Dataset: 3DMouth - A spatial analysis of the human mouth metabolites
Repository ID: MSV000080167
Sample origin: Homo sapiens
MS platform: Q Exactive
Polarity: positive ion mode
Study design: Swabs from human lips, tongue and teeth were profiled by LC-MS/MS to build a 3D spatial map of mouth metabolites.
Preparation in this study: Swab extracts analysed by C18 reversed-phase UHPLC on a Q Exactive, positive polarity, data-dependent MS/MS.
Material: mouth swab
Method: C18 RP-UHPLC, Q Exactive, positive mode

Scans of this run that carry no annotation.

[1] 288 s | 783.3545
  m/z (Th)     Height
   83.0505        111
  101.0601         84
  111.0443        533
  129.0546        217
  149.0708        201
  155.0701       1000
  156.0757         91
  173.0807        598
  175.0501         84
  185.0806        242
  193.0970        204
  213.1019        100
  215.1178         63
  217.1068        451
  229.1066        123
  231.1127        106
  241.0967         61
  259.1073        381
  260.1106         58
  365.1702        197
  389.1799         52
  401.1800        411
  402.1836         86
  433.2068         88
  549.2421         53
  617.2803        195
  618.2845         73
  783.3521        102

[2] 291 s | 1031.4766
  m/z (Th)     Height
   83.0505         69
  111.0443        212
  129.0547         62
  149.0709        152
  155.0702       1000
  156.0736         83
  173.0808        382
  175.0502         78
  175.0867         64
  193.0971        230
  213.1020        129
  217.1069        367
  231.1165         52
  259.1074        307
  260.1107         55
  261.1332         62
  365.1701        156
  389.1799         91
  433.2069        178
  581.2723         57
  649.3065         57

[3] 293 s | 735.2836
  m/z (Th)     Height
   83.0496         53
   88.0762        348
  111.0443        137
  130.1592         49
  149.0710        152
  155.0701       1000
  156.0735         80
  163.0276         41
  173.0807        235
  207.1123         41
  217.1068        288
  219.0764         56
  233.0910         43
  251.0799        129
  252.0834         74
  273.0638         64
  361.1161         46
  362.1190         45
  605.2820         45
  649.3055        332
  650.3089        133
  735.2928        886

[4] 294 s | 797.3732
  m/z (Th)     Height
   83.0496         77
  111.0442        227
  127.0754         45
  129.0546         61
  149.0708        106
  155.0701       1000
  156.0735         81
  173.0807        226
  175.0500         85
  175.0869         40
  193.0970        169
  213.1019        102
  215.1178         47
  217.1068        198
  231.1125        193
  241.0966         75
  259.1074        559
  260.1107        100
  303.1335        151
  365.1700         67
  433.2063         56
  475.2062         59
  519.2321         41
  797.3685         83

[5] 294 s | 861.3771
  m/z (Th)     Height
   83.0496         65
   89.0601         46
  107.0704         75
  111.0442        243
  129.0546         52
  149.0708        405
  155.0700       1000
  156.0734         85
  173.0807        298
  175.0500         89
  175.0863        104
  193.0969        307
  213.1019        126
  215.1176         55
  217.1067        360
  219.0760        437
  220.0794         55
  231.1124         63
  241.0967         67
  259.1073        335
  260.1106         56
  261.1330         66
  281.1131         47
  303.1333         61
  323.1130         79
  365.1700        214
  366.1733         47
  433.2060        122

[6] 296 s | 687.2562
  m/z (Th)     Height
  103.0767          8
  111.0457         10
  149.0709         12
  155.0700         42
  173.0809         16
  193.0996          8
  217.1071         18
  219.0801          8
  433.2129          5
  687.2616       1000

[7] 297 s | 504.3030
  m/z (Th)     Height
  103.0756       1000
  104.0789         60
  147.0470         76
  147.1013        244
  181.0708         69
  191.0730         49
  207.0864        133
  251.1123         96

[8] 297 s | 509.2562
  m/z (Th)     Height
  257.1354          5
  301.1616         32
  302.1651          5
  509.2570       1000

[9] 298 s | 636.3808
  m/z (Th)     Height
   89.0602         43
   95.0162         41
  103.0756       1000
  104.0789         53
  115.0755         42
  147.0470        156
  147.1014        246
  159.1015         40
  191.0730         65
  207.0865         56
  251.1124         48

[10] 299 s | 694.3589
  m/z (Th)     Height
   83.0496         61
  111.0442        177
  155.0701       1000
  156.0734        125
  157.0859         42
  173.0806        261
  201.1119         54
  217.1067        309
  218.1100         42
  261.1328         64
  389.1796         44
  433.2063         78
  649.3056        195
  650.3094         44
  694.3501         60

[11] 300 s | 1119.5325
  m/z (Th)     Height
   83.0496         73
  111.0442        198
  127.0753         42
  129.0546         50
  149.0708        118
  155.0701       1000
  156.0734         85
  173.0806        254
  175.0501         52
  175.0867         44
  193.0969        191
  213.1018         78
  217.1067        284
  231.1124         78
  259.1073        296
  260.1102         47
  261.1331         71
  303.1334         59
  365.1699        119
  389.1802         43
  433.2061        117
  649.3062         56

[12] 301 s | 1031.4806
  m/z (Th)     Height
   83.0497         74
  111.0443        241
  114.0916         43
  129.0546         61
  149.0708        146
  155.0701       1000
  156.0736         75
  158.1174         75
  173.0807        401
  175.0501         64
  175.0871         49
  193.0971        204
  213.1022         90
  217.1068        350
  231.1126         71
  241.0967         44
  259.1074        352
  260.1108         51
  261.1331         55
  303.1335         62
  365.1701        167
  389.1800         82
  433.2067        145
  581.2703         43
  649.3052         48

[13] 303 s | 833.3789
  m/z (Th)     Height
   83.0496        101
  101.0600         66
  111.0442        456
  127.0753         45
  129.0546        165
  147.0650         48
  155.0701       1000
  156.0733         87
  173.0807        413
  175.0749         56
  217.1067        328
  229.1066        116
  389.1800         68
  433.2059         86
  833.3763        388

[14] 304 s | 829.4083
  m/z (Th)     Height
   83.0505         49
  101.0600        369
  111.0442        229
  129.0546         86
  149.0728         58
  155.0701       1000
  156.0735        118
  161.0806         46
  173.0807        222
  187.0962        145
  193.0969        106
  213.1021         46
  217.1068        338
  218.1102         55
  259.1074        170
  261.1328         72
  317.1588         72
  365.1700        112
  389.1799         44
  433.2065        219
  434.2094         79
  649.3057         46

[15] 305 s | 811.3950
  m/z (Th)     Height
   83.0496         48
  101.0600        537
  111.0442        153
  123.0917         53
  127.0755         42
  129.0561         40
  149.0709        102
  155.0701       1000
  156.0733         96
  173.0807        235
  217.1067        357
  218.1134         43
  219.0762         48
  261.1330         84
  317.1590         95
  389.1804         42
  433.2059        198
  434.2097         51
  649.3040         47

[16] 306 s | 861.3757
  m/z (Th)     Height
   83.0496         55
  107.0704         76
  111.0442        240
  129.0545         55
  149.0707        339
  155.0700       1000
  156.0734         87
  173.0807        268
  175.0864         85
  193.0969        300
  217.1067        313
  219.0760        427
  220.0793         53
  231.1124         72
  241.0966         90
  259.1072        306
  260.1106         47
  261.1329         52
  277.1544         47
  281.1129         57
  303.1334         93
  321.1441         53
  347.1594         63
  365.1700        245
  366.1731         50
  433.2062         96
  581.2695         48
  861.3747         54

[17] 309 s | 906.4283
  m/z (Th)     Height
   83.0497         57
  107.0718         67
  111.0442        236
  129.0549         52
  149.0708        320
  155.0701       1000
  156.0737         86
  173.0806        281
  175.0865         92
  193.0970        281
  217.1067        363
  219.0762        410
  220.0794         52
  231.1127         70
  241.0967         81
  259.1075        331
  260.1105         48
  261.1331         76
  281.1129         62
  303.1342         82
  323.1136         56
  347.1613         50
  365.1703        264
  366.1722         52
  433.2060        121
  581.2709         56
  861.3746        170
  862.3777        110

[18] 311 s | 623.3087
  m/z (Th)     Height
   83.0497         81
  101.0600         44
  111.0443        232
  129.0546         69
  129.0910        182
  149.0707         52
  155.0701       1000
  156.0735         81
  173.0807        438
  174.0841         44
  217.1068        416
  218.1099         48
  261.1330         91
  389.1802        117
  433.2063        132
  605.2798         65

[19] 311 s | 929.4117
  m/z (Th)     Height
   83.0496         69
  107.0705         40
  111.0443        197
  127.0754         40
  129.0546         42
  155.0701       1000
  156.0735         93
  173.0807        301
  217.1068        380
  218.1103         48
  219.0762        462
  220.0795         53
  261.1329         82
  263.1023         46
  281.1126         64
  389.1801         61
  433.2063        167
  434.2097         42
  435.1736         43
  649.3056         57

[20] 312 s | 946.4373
  m/z (Th)     Height
   83.0496         63
  107.0705         40
  111.0442        184
  129.0546         43
  155.0701       1000
  156.0735         89
  173.0807        302
  217.1068        384
  218.1101         46
  219.0761        454
  220.0794         53
  261.1328         89
  263.1022         44
  281.1125         69
  325.1391         41
  389.1800         55
  433.2062        176
  434.2094         46
  435.1739         47
  649.3058         73

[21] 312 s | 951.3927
  m/z (Th)     Height
  111.0443         21
  114.0916         23
  130.1594          6
  149.0726          5
  155.0701         59
  156.0746          8
  158.1196         28
  173.0830         16
  193.0994          5
  217.1097         15
  219.0798         12
  303.0554         10
  907.4233         16
  908.4166          5
  951.3931       1000

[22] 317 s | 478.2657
  m/z (Th)     Height
   83.0496        125
  101.0600        216
  111.0442        335
  115.0769         75
  127.0753        215
  129.0546        131
  155.0701       1000
  156.0734        157
  173.0806        311
  187.0967         56
  208.1047         54
  217.1103        303
  261.1327         76
  389.1808         61
  433.2065        215

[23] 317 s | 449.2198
  m/z (Th)     Height
   83.0496         77
  111.0442        201
  127.0754         43
  129.0546         71
  155.0701       1000
  156.0735        212
  173.0807        245
  174.0840         52
  217.1068        199
  218.1102         53
  389.1799         64
  433.2063        473
  434.2097        279
  435.2116         71

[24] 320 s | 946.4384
  m/z (Th)     Height
   83.0496         57
  107.0705         46
  111.0442        189
  127.0753         40
  129.0546         41
  155.0700       1000
  156.0734         85
  173.0807        305
  199.0962         40
  217.1068        358
  219.0761        470
  220.0794         58
  261.1328         81
  263.1021         41
  281.1127         71
  325.1387         58
  389.1801         48
  433.2061        163
  435.1735         42
  649.3054         59

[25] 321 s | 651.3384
  m/z (Th)     Height
   83.0496         78
  101.0600         51
  111.0442        253
  127.0754         43
  129.0546        110
  155.0701       1000
  156.0735        223
  173.0807        517
  174.0840         99
  217.1068        338
  218.1102         84
  227.1274         44
  389.1802         67
  633.3107        213
  634.3143        171
  635.3162         55

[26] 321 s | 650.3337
  m/z (Th)     Height
   83.0496         75
  101.0600         46
  111.0442        233
  127.0754         42
  129.0546         79
  155.0701       1000
  156.0735        136
  173.0807        449
  174.0840         50
  217.1068        342
  218.1101         57
  389.1800         69
  633.3109        198
  634.3141         88

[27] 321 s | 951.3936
  m/z (Th)     Height
  155.0723         22
  173.0826          5
  217.1099          7
  219.0793          9
  759.3492          5
  777.3655          8
  907.4022         22
  908.4015         10
  951.3931       1000

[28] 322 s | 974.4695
  m/z (Th)     Height
   83.0496         47
  107.0705         51
  111.0443        173
  129.0547         45
  155.0701       1000
  156.0735         73
  173.0808        302
  199.0965         40
  217.1069        416
  218.1102         44
  219.0762        476
  220.0795         57
  261.1329        100
  281.1128         92
  325.1389         57
  389.1803         68
  433.2065        222
  434.2092         49
  435.1739         61
  649.3057         94
  929.4105         42

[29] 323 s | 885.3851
  m/z (Th)     Height
   83.0496         70
  111.0442        175
  127.0754         46
  129.0547         60
  149.0707         41
  155.0701       1000
  156.0735         88
  173.0807        323
  217.1068        359
  218.1105         44
  219.0761        462
  220.0794         44
  261.1328         94
  263.1019         45
  281.1130         61
  325.1386         65
  389.1801        122
  433.2065        116
  435.1749         56
  605.2796         45

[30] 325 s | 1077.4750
  m/z (Th)     Height
   83.0496         69
  107.0705         46
  111.0442        220
  127.0753         41
  129.0546         50
  149.0708        301
  155.0701       1000
  156.0734         77
  173.0807        269
  175.0502         82
  175.0866         87
  193.0970        257
  213.1019        107
  215.1177         44
  217.1068        318
  219.0761        342
  231.1125         64
  241.0967         60
  259.1073        310
  260.1105         48
  261.1329         63
  303.1335         63
  323.1130         66
  365.1700        159
  433.2063         96
  581.2702         42

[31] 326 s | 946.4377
  m/z (Th)     Height
   83.0497         57
  107.0705         50
  111.0442        183
  127.0754         49
  155.0701       1000
  156.0735         77
  173.0807        304
  217.1068        404
  218.1103         48
  219.0761        500
  220.0794         65
  261.1329        103
  263.1026         42
  281.1128        101
  325.1391         57
  389.1799         61
  433.2062        225
  434.2094         51
  435.1739         70
  649.3055         94
  650.3099         40

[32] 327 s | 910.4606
  m/z (Th)     Height
   83.0496         68
  111.0442        157
  155.0701       1000
  156.0733         75
  173.0806        216
  217.1068        230
  389.1800         52
  433.2065         73
  865.4047        195
  866.4082         56

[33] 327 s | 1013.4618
  m/z (Th)     Height
   83.0496         91
  111.0442        213
  127.0754         43
  129.0546         68
  149.0708         94
  155.0701       1000
  156.0735         82
  173.0807        229
  175.0499         68
  193.0969        149
  213.1017         64
  215.1177         42
  217.1068        170
  231.1125        131
  241.0967         76
  259.1073        412
  260.1106         62
  285.1230         42
  303.1333        120
  365.1701         52
  433.2068         53
  475.2062         50

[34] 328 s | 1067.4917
  m/z (Th)     Height
   83.0496        107
  101.0600         59
  111.0443        358
  127.0753         43
  129.0546        118
  155.0701       1000
  156.0736         77
  173.0807        446
  185.0806         76
  200.2371        133
  201.2406         74
  217.1068        308
  229.1068         86
  261.1329         57
  389.1802         63
  401.1803        196
  402.1835         44
  433.2061        110
  617.2793         59

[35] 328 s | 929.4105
  m/z (Th)     Height
   83.0496         76
  111.0443        195
  127.0754         48
  129.0546         55
  155.0701       1000
  156.0735        113
  173.0807        268
  217.1068        345
  218.1103         45
  219.0762        401
  220.0798         45
  261.1329         70
  281.1128         60
  325.1388         55
  389.1796         53
  433.2062        157
  434.2101         42
  435.1835         42
  649.3055         58

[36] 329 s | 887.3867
  m/z (Th)     Height
  155.0723         11
  887.3873       1000

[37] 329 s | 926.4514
  m/z (Th)     Height
   83.0496         62
  111.0442        152
  129.0546         44
  155.0701       1000
  156.0735        103
  173.0807        237
  217.1067        220
  261.1328         42
  389.1801         49
  433.2066         56
  865.4036         44
  909.4321         52

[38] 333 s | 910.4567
  m/z (Th)     Height
   83.0496         68
  111.0442        166
  127.0755         43
  129.0547         45
  155.0701       1000
  156.0735        107
  173.0807        215
  217.1067        207
  433.2065         56
  865.4050         98

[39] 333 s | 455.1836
  m/z (Th)     Height
   83.0496         34
  100.0522         19
  101.0600         15
  111.0442         91
  127.0754         16
  129.0546         22
  130.1588         17
  155.0701        257
  156.0733         26
  173.0807         76
  208.1015         63
  217.1068         51
  255.0729         12
  259.0745         12
  261.1022         19
  261.1330         15
  316.1510         18
  455.1881       1000

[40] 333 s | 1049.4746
  m/z (Th)     Height
   83.0496        109
  101.0600         46
  111.0442        391
  127.0755         48
  129.0546        124
  155.0701       1000
  156.0734         71
  173.0807        328
  217.1069        290
  229.1070         90
  389.1799         64
  433.2065         64
 1049.4745         42

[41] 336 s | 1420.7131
  m/z (Th)     Height
   83.0506         67
  111.0457        147
  129.0547         62
  155.0702       1000
  156.0737         65
  173.0808        254
  217.1069        296
  261.1329        107
  389.1797         59
  433.2066        166
  649.3047         90

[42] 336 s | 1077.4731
  m/z (Th)     Height
   83.0496         61
  107.0704         51
  111.0442        217
  129.0546         49
  149.0708        292
  155.0701       1000
  156.0735         77
  173.0807        259
  175.0502         50
  175.0867         76
  193.0970        248
  213.1019         61
  215.1176         42
  217.1068        307
  219.0761        350
  220.0795         41
  231.1125         77
  241.0966         72
  259.1073        323
  260.1104         48
  261.1329         55
  303.1333         74
  323.1131         50
  347.1599         42
  365.1700        181
  433.2063         93
  581.2701         41

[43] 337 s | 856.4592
  m/z (Th)     Height
   83.0497         44
   85.0653         42
  111.0442        144
  129.0910        654
  130.0943         47
  155.0701       1000
  156.0736         92
  173.0807        258
  217.1068        401
  218.1102         50
  261.1329         83
  345.1901        101
  389.1802         60
  433.2064        301
  434.2094         69
  649.3055        102

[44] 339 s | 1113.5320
  m/z (Th)     Height
   83.0496         80
  111.0442        219
  115.0755         50
  127.0753         44
  129.0546         82
  143.0701         43
  155.0701       1000
  156.0734         80
  161.0806         56
  173.0807        180
  187.0962        245
  217.1067        229
  261.1329         55
  403.1956         67
  433.2063        115
  649.3053         55

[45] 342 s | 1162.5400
  m/z (Th)     Height
   83.0505         65
  111.0443        178
  127.0754         42
  129.0547         50
  155.0701       1000
  156.0734         85
  173.0807        263
  217.1068        337
  219.0761        363
  220.0795         43
  261.1331         78
  281.1124         48
  389.1796         50
  433.2065        138
  649.3067         56

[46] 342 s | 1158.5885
  m/z (Th)     Height
   83.0505         65
  111.0443        215
  115.0769         50
  129.0546         93
  143.0705         69
  155.0701       1000
  156.0759         60
  161.0807        102
  173.0808        218
  187.0964        285
  217.1068        304
  249.1337         59
  261.1325         70
  389.1794         64
  403.1960        107
  433.2065        265
  434.2181         49
  649.3061        166

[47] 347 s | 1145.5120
  m/z (Th)     Height
   83.0496         66
  111.0442        193
  127.0753         45
  129.0546         45
  155.0700       1000
  156.0734         80
  173.0806        263
  217.1067        306
  219.0760        396
  220.0793         46
  261.1328         63
  281.1125         47
  325.1387         48
  389.1799         46
  433.2061        115
  649.3054         42

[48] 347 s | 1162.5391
  m/z (Th)     Height
   83.0496         62
  111.0442        182
  127.0753         45
  129.0545         46
  155.0700       1000
  156.0733         80
  173.0806        268
  217.1067        318
  219.0760        399
  220.0793         43
  261.1327         68
  281.1125         50
  325.1386         46
  389.1798         45
  433.2060        124
  435.1741         41
  649.3052         44

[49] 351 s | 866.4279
  m/z (Th)     Height
   83.0496         70
  111.0443        193
  127.0754         48
  129.0546         66
  155.0701       1000
  156.0735        124
  173.0807        293
  217.1068        230
  389.1801         54
  433.2065         56

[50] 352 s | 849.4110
  m/z (Th)     Height
   83.0497         77
  101.0600         44
  111.0442        260
  127.0754         40
  129.0546         91
  149.0709         49
  155.0701       1000
  156.0736         87
  173.0806        404
  193.0973         40
  217.1067        289
  259.1070         56
  389.1802         81
  433.2066         73
  849.4166         48

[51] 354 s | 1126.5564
  m/z (Th)     Height
   83.0496         70
  111.0442        152
  127.0754         48
  129.0546         46
  155.0701       1000
  156.0734         96
  173.0806        218
  217.1067        197
  433.2062         43
